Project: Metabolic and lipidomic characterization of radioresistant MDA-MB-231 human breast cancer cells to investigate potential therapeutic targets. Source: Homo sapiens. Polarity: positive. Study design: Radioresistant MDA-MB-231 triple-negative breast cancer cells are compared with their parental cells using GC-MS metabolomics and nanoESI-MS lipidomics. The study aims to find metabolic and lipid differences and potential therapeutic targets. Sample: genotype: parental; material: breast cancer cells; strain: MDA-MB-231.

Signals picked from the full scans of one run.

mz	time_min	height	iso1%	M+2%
811.1	0.77	1.8e4	76	-
752.6	0.77	1.6e4	-	-
1015.4	0.77	1.6e4	-	-
615.1	0.78	2.1e4	-	-
783.1	0.78	2.0e4	-	-
733.1	0.78	2.0e4	-	-
1071.9	0.78	1.8e4	74	-
687.2	0.78	1.7e4	-	-
820.7	0.78	1.7e4	-	-
1072.6	0.78	1.6e4	-	-
772.9	0.78	2.0e4	-	-
763.0	0.78	1.9e4	-	-
811.5	0.78	1.7e4	-	-
1027.0	0.78	1.7e4	-	-
794.4	0.78	2.3e4	-	-
1168.5	0.78	2.1e4	-	-
1156.8	0.78	2.0e4	-	-
844.5	0.78	2.0e4	-	-
579.7	0.78	1.8e4	-	-
1155.7	0.78	1.6e4	-	-
532.0	0.78	3.4e4	56	-
770.7	0.78	2.3e4	-	-
824.5	0.78	1.8e4	-	-
931.9	0.78	1.7e4	-	-
600.9	0.78	1.6e4	-	-
985.3	0.78	3.0e4	-	-
776.3	0.78	2.2e4	-	-
1170.2	0.78	2.0e4	-	-
613.0	0.78	1.9e4	-	-
896.3	0.78	1.8e4	-	-
614.1	0.78	1.7e4	-	-
609.9	0.79	2.6e4	-	-
1035.9	0.79	2.5e4	-	-
609.8	0.79	2.1e4	-	-
522.6	0.79	2.0e4	-	-
689.2	0.79	1.8e4	-	-
822.0	0.79	1.7e4	-	-
688.3	0.79	1.6e4	-	-
1037.7	0.79	2.3e4	-	-
612.1	0.79	2.2e4	63	-
